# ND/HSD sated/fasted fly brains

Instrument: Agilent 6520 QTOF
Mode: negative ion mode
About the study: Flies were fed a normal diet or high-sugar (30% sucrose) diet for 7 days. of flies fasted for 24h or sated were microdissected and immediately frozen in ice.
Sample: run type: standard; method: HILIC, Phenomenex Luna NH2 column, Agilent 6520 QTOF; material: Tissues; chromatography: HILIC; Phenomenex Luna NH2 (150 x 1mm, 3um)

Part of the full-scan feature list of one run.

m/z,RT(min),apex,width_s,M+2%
268.901,15.12,5.0e2,14,-
968.005,15.13,5.5e2,12,-
390.812,15.13,4.9e2,14,-
312.901,15.15,9.4e2,34,-
177.040,15.15,7.3e2,57,-
330.901,15.18,7.5e2,25,-
174.057,15.18,6.7e2,13,-
294.891,15.20,1.2e3,42,-
193.050,15.22,8.7e2,10,-
165.023,15.23,7.3e2,19,-
196.994,15.23,7.2e2,12,-
430.834,15.23,7.1e2,32,-
150.939,15.23,6.7e2,5,-
253.020,15.25,7.7e2,50,-
289.905,15.27,5.1e2,16,-
274.880,15.28,1.2e3,39,-
283.264,15.28,1.1e3,118,-
230.914,15.28,5.7e2,33,-
268.899,15.30,6.2e2,28,-
194.933,15.32,9.4e2,7,-
248.871,15.32,9.2e2,39,-
249.030,15.33,1.2e3,14,-
285.095,15.33,7.6e2,8,-
192.067,15.33,5.3e2,6,-
135.031,15.33,5.0e2,27,-
212.911,15.35,1.1e3,22,-
177.040,15.35,6.3e2,32,-
308.841,15.35,4.9e2,8,-
327.013,15.37,7.1e2,10,-
196.903,15.38,1.1e3,22,-
235.181,15.38,7.9e2,48,-
312.984,15.38,6.7e2,12,-
176.980,15.38,5.4e2,16,-
165.029,15.40,5.3e2,14,-
98.951,15.40,5.2e2,19,-
366.886,15.42,1.1e3,47,-
490.801,15.42,5.3e2,53,-
1015.982,15.43,9.2e2,17,-
261.060,15.43,6.7e2,14,-
1031.982,15.43,6.5e2,28,-
270.931,15.45,1.1e3,7,-
881.026,15.45,6.2e2,46,-
195.050,15.45,6.0e2,13,-
220.885,15.45,5.6e2,9,-
173.076,15.47,7.0e2,15,-
365.887,15.47,4.9e2,18,-
285.100,15.48,7.5e2,11,-
174.055,15.48,6.2e2,10,-
997.014,15.50,6.4e2,22,-
274.881,15.52,1.0e3,17,-
186.971,15.52,6.6e2,16,-
442.865,15.53,8.0e2,41,-
272.881,15.53,6.5e2,24,-
354.856,15.53,5.7e2,14,-
230.857,15.55,5.9e2,22,-
372.865,15.57,6.2e2,44,-
371.866,15.58,5.0e2,43,-
220.885,15.58,4.9e2,5,-
115.077,15.60,6.8e2,14,-
285.047,15.60,5.3e2,28,-
968.001,15.62,7.3e2,79,-
412.823,15.63,7.7e2,42,-
174.060,15.63,7.5e2,23,-
794.010,15.65,6.8e2,8,-
490.797,15.65,6.5e2,25,-
1031.972,15.65,6.2e2,8,-
236.861,15.67,6.8e2,43,-
249.025,15.70,1.1e3,17,-
339.031,15.75,7.6e2,18,-
199.167,15.75,5.4e2,10,-
270.884,15.78,1.2e3,20,-
227.200,15.78,7.3e2,8,-
261.059,15.78,5.8e2,12,-
208.073,15.82,5.7e2,9,-
138.940,15.83,9.8e2,9,-
194.935,15.83,6.3e2,8,-
152.933,15.83,5.8e2,23,-
192.957,15.85,5.0e2,6,-
346.879,15.88,5.7e2,9,-
412.827,15.88,5.5e2,6,-
312.983,15.88,5.1e2,12,-
311.904,15.90,7.7e2,6,-
736.035,15.93,7.0e2,13,-
1031.983,15.93,6.0e2,18,-
263.043,15.93,5.3e2,9,-
313.926,15.93,5.3e2,31,-
914.044,15.95,6.5e2,12,-
274.053,15.95,5.4e2,17,-
289.910,15.95,5.0e2,8,-
194.906,15.97,7.9e2,15,-
285.100,15.97,7.9e2,24,-
756.019,15.97,7.9e2,13,-
738.021,15.97,7.8e2,11,-
662.324,15.97,6.4e2,13,-
402.994,15.97,5.1e2,30,-
684.083,15.98,5.7e2,13,-
220.886,15.98,5.2e2,15,-
836.064,16.00,9.7e2,15,-
327.015,16.00,8.4e2,26,-
722.036,16.00,7.6e2,14,-
422.114,16.00,6.3e2,15,-
408.014,16.00,6.0e2,13,-
580.010,16.02,1.2e3,14,-
138.936,16.02,8.7e2,6,-
285.045,16.05,8.0e2,22,-
576.028,16.05,5.0e2,10,-
194.903,16.07,8.4e2,21,-
312.987,16.07,8.3e2,5,-
253.020,16.07,7.7e2,20,-
194.935,16.07,6.8e2,5,-
177.038,16.07,5.2e2,14,-
233.062,16.07,4.9e2,9,-
120.035,16.07,4.9e2,6,-
339.033,16.08,8.2e2,29,-
354.854,16.08,7.8e2,31,-
312.902,16.13,8.5e2,31,-
115.076,16.13,7.2e2,41,-
195.041,16.13,7.1e2,9,-
346.876,16.13,6.2e2,36,-
193.052,16.13,5.8e2,17,-
135.032,16.13,5.2e2,7,-
208.069,16.17,8.4e2,36,-
156.986,16.17,7.8e2,14,-
165.032,16.17,7.2e2,8,-
116.961,16.18,8.1e2,22,-
270.928,16.18,6.8e2,6,-
212.914,16.20,5.9e2,8,-
199.170,16.22,6.1e2,25,-
177.040,16.22,5.8e2,15,-
337.898,16.23,5.6e2,69,-
138.939,16.25,1.1e3,25,-
196.907,16.25,9.5e2,15,-
706.991,16.25,5.0e2,23,-
807.986,16.27,5.6e2,5,-
396.864,16.28,9.6e2,17,-
365.883,16.28,6.4e2,8,-
196.994,16.28,5.5e2,31,-
253.021,16.30,1.1e3,10,-
700.058,16.30,5.3e2,4,-
335.899,16.30,5.1e2,52,-
235.182,16.32,6.7e2,21,-
236.859,16.32,5.4e2,30,-
188.902,16.33,8.9e2,74,-
794.009,16.33,6.3e2,24,-
1031.985,16.33,5.2e2,25,-
120.037,16.33,4.9e2,12,-
263.040,16.35,5.1e2,20,-
152.931,16.37,7.4e2,36,-
371.866,16.38,7.1e2,49,-
270.885,16.40,1.1e3,11,-
272.881,16.40,6.8e2,37,-
312.900,16.42,1.2e3,17,-
194.906,16.42,9.2e2,10,-
337.894,16.42,5.4e2,9,-
270.935,16.42,5.3e2,10,-
233.060,16.42,5.1e2,8,-
285.103,16.43,6.8e2,8,-
958.975,16.45,5.2e2,37,-
339.039,16.47,5.9e2,8,-
1034.988,16.48,1.0e3,36,-
194.939,16.48,7.6e2,24,-
997.022,16.48,5.0e2,14,-
116.961,16.50,6.8e2,20,-
285.097,16.50,6.4e2,61,-
60.994,16.50,5.7e2,77,-
137.936,16.52,7.7e2,37,-
193.055,16.52,6.0e2,7,-
444.863,16.52,4.9e2,48,-
249.030,16.53,9.4e2,8,-
138.937,16.53,9.0e2,15,-
94.980,16.53,6.5e2,32,-
335.902,16.57,6.7e2,12,-
257.926,16.57,5.9e2,45,-
194.904,16.58,1.1e3,16,-
155.061,16.58,5.5e2,126,-
253.021,16.60,9.4e2,18,-
372.865,16.62,7.6e2,35,-
289.907,16.62,7.2e2,14,-
248.871,16.62,6.8e2,50,-
249.024,16.67,8.1e2,7,-
236.861,16.67,5.6e2,43,-
431.834,16.67,5.4e2,22,-
194.936,16.68,7.5e2,13,-
263.037,16.68,6.6e2,9,-
285.045,16.68,5.6e2,15,-
195.042,16.68,5.1e2,10,-
173.077,16.70,7.3e2,51,-
165.028,16.70,6.9e2,5,-
268.896,16.70,6.8e2,6,-
339.033,16.70,6.4e2,44,-
209.935,16.70,5.9e2,23,-
490.801,16.72,8.1e2,30,-
283.264,16.73,8.7e2,66,-
346.876,16.73,8.5e2,22,-
116.961,16.73,7.7e2,22,-
177.038,16.75,7.4e2,24,-
134.934,16.75,5.8e2,10,-
249.031,16.77,1.0e3,11,-
253.017,16.77,6.7e2,8,-
289.911,16.77,5.1e2,5,-
199.168,16.78,5.2e2,23,-
270.931,16.80,7.7e2,9,-
235.181,16.80,6.6e2,10,-
174.059,16.83,7.0e2,65,-
402.995,16.83,5.2e2,9,-
983.988,16.85,7.3e2,7,-
173.075,16.85,7.0e2,12,-
171.138,16.87,1.0e3,23,-
412.823,16.88,1.0e3,35,-
444.860,16.90,6.7e2,8,-
807.993,16.93,9.9e2,20,-
794.007,16.93,7.9e2,8,-
338.898,16.93,7.1e2,26,-
881.024,16.93,5.8e2,22,-
196.993,16.93,5.7e2,30,-
997.009,16.93,5.3e2,27,-
138.941,16.98,9.1e2,10,-
141.017,16.98,8.3e2,30,-
208.068,16.98,7.5e2,23,-
365.890,17.00,6.8e2,38,-
285.047,17.00,6.2e2,17,-
259.921,17.00,5.8e2,12,-
141.015,17.00,5.8e2,6,-
173.078,17.02,7.5e2,36,-
442.866,17.03,1.1e3,38,-
120.038,17.03,8.6e2,13,-
137.936,17.03,8.6e2,132,-
60.993,17.03,5.6e2,25,-
348.871,17.05,6.3e2,8,-
422.105,17.05,5.7e2,9,-
256.239,17.07,5.5e2,6,-
353.856,17.08,8.0e2,33,-
492.798,17.08,6.5e2,7,-
235.183,17.08,5.9e2,14,-
290.906,17.08,5.6e2,40,-
490.804,17.10,1.1e3,21,-
193.053,17.12,6.2e2,30,-
313.926,17.12,5.6e2,15,-
116.930,17.12,5.3e2,7,-
253.020,17.13,1.0e3,25,-
194.936,17.15,8.3e2,18,-
116.963,17.15,8.0e2,7,-
212.915,17.15,6.1e2,40,-
550.767,17.15,5.8e2,30,-
194.904,17.18,1.2e3,16,-
186.974,17.22,7.2e2,45,-
208.070,17.22,6.4e2,17,-
534.806,17.22,5.0e2,24,-
253.021,17.23,5.6e2,5,-
397.864,17.25,7.3e2,41,-
794.012,17.27,1.1e3,4,-
1015.986,17.27,9.8e2,14,-
120.039,17.27,8.9e2,6,-
272.885,17.27,7.2e2,7,-
606.000,17.27,7.0e2,25,-
233.060,17.27,6.7e2,38,-
1031.981,17.27,6.4e2,16,-
1062.026,17.27,6.1e2,8,-
152.931,17.28,9.3e2,39,-
339.034,17.28,7.9e2,16,-
235.921,17.28,5.8e2,8,-
227.201,17.28,5.0e2,16,-
414.821,17.28,4.9e2,8,-
143.107,17.30,8.6e2,33,-
138.938,17.33,7.1e2,90,-
368.882,17.33,4.9e2,9,-
354.855,17.35,8.5e2,59,-
335.902,17.37,9.1e2,18,-
253.017,17.37,6.9e2,14,-
353.858,17.38,1.1e3,48,-
257.926,17.38,6.4e2,25,-
295.891,17.40,5.3e2,10,-
192.904,17.42,1.1e3,23,-
235.182,17.42,5.2e2,30,-
398.864,17.42,4.9e2,25,-
177.040,17.43,5.5e2,8,-
413.826,17.45,7.3e2,24,-
442.869,17.47,1.2e3,8,-
534.804,17.47,5.6e2,8,-
348.873,17.50,6.3e2,8,-
335.899,17.52,7.4e2,12,-
194.906,17.53,1.2e3,10,-
339.035,17.55,6.9e2,40,-
253.022,17.57,5.8e2,21,-
115.077,17.57,5.0e2,33,-
354.858,17.58,1.0e3,13,-
365.886,17.58,9.9e2,7,-
259.922,17.58,6.0e2,8,-
997.013,17.58,5.1e2,42,-
431.831,17.60,5.7e2,56,-
348.877,17.62,7.1e2,28,-
312.986,17.62,6.8e2,42,-
444.859,17.63,8.6e2,23,-
327.015,17.63,6.7e2,52,-
114.926,17.65,8.4e2,31,-
272.882,17.67,7.8e2,46,-
285.100,17.67,7.2e2,14,-
402.995,17.67,5.5e2,79,-
171.140,17.68,9.3e2,70,-
116.959,17.68,8.3e2,12,-
253.017,17.68,7.3e2,9,-
174.055,17.68,5.3e2,7,-
209.068,17.70,5.6e2,7,-
691.978,17.73,7.3e2,11,-
235.922,17.75,6.8e2,32,-
431.836,17.75,6.4e2,30,-
233.061,17.77,8.2e2,23,-
171.136,17.77,6.8e2,23,-
432.834,17.77,6.1e2,36,-
173.077,17.78,8.4e2,30,-
473.847,17.78,6.1e2,16,-
196.994,17.78,5.3e2,30,-
193.055,17.78,5.1e2,5,-
268.900,17.80,8.7e2,16,-
492.800,17.80,6.0e2,47,-
350.862,17.80,5.3e2,15,-
275.884,17.80,5.2e2,11,-
276.879,17.80,5.1e2,22,-
208.069,17.82,7.0e2,58,-
414.819,17.82,6.1e2,9,-
270.934,17.82,5.8e2,28,-
398.865,17.83,6.3e2,18,-
318.888,17.85,5.7e2,7,-
177.039,17.85,5.3e2,19,-
397.863,17.87,1.0e3,6,-
212.915,17.88,5.8e2,9,-
211.924,17.88,5.2e2,11,-
346.877,17.92,1.0e3,58,-
290.909,17.92,8.7e2,48,-
272.883,17.93,6.0e2,7,-
116.962,17.95,7.7e2,30,-
174.060,17.95,7.4e2,11,-
367.888,17.95,6.0e2,33,-
1031.978,17.97,5.0e2,27,-
253.023,17.98,5.7e2,12,-
312.988,17.98,5.6e2,8,-
275.878,17.98,5.4e2,23,-
199.172,18.00,5.9e2,19,-
227.203,18.00,5.5e2,16,-
691.981,18.02,9.8e2,8,-
272.887,18.02,7.5e2,10,-
270.889,18.03,9.9e2,13,-
414.863,18.05,7.1e2,8,-
354.856,18.07,1.1e3,78,-
268.901,18.08,1.0e3,6,-
233.062,18.08,7.8e2,16,-
283.266,18.08,6.9e2,17,-
432.837,18.08,6.6e2,8,-
444.863,18.10,9.9e2,86,-
443.865,18.10,6.7e2,78,-
397.866,18.12,9.9e2,13,-
138.934,18.12,6.7e2,11,-
372.866,18.13,1.2e3,93,-
424.855,18.13,4.9e2,43,-
398.864,18.17,1.1e3,13,-
413.826,18.17,7.0e2,46,-
413.875,18.17,5.1e2,14,-
346.881,18.20,8.6e2,11,-
235.183,18.20,6.0e2,13,-
276.878,18.22,7.2e2,15,-
492.797,18.23,5.6e2,11,-
268.903,18.25,1.0e3,75,-
353.856,18.27,1.0e3,35,-
253.023,18.28,5.1e2,10,-
440.871,18.30,5.8e2,19,-
353.860,18.32,1.1e3,11,-
552.807,18.33,5.4e2,14,-
285.050,18.35,5.0e2,12,-
209.934,18.37,1.0e3,41,-
270.890,18.37,7.6e2,17,-
275.879,18.37,6.6e2,14,-
193.053,18.37,5.5e2,14,-
177.040,18.38,5.6e2,10,-
313.910,18.38,5.3e2,11,-
283.266,18.40,8.4e2,43,-
984.001,18.40,8.3e2,11,-
186.973,18.42,9.8e2,9,-
550.766,18.42,9.8e2,81,-
413.820,18.43,8.5e2,9,-
116.963,18.43,8.4e2,33,-
272.885,18.43,7.8e2,31,-
318.884,18.43,6.8e2,8,-
171.136,18.45,6.1e2,11,-
285.098,18.45,5.8e2,12,-
174.058,18.45,5.7e2,26,-
192.905,18.47,8.4e2,28,-
276.879,18.47,5.9e2,15,-
367.885,18.50,6.1e2,23,-
257.927,18.52,9.4e2,23,-
368.882,18.52,6.4e2,23,-
186.970,18.52,5.4e2,5,-
235.180,18.53,5.7e2,28,-
628.749,18.53,5.6e2,8,-
290.906,18.55,8.8e2,27,-
247.043,18.55,8.2e2,8,-
209.936,18.55,7.7e2,8,-
492.801,18.57,7.1e2,21,-
177.032,18.57,5.4e2,7,-
983.999,18.58,7.9e2,17,-
143.107,18.60,8.3e2,14,-
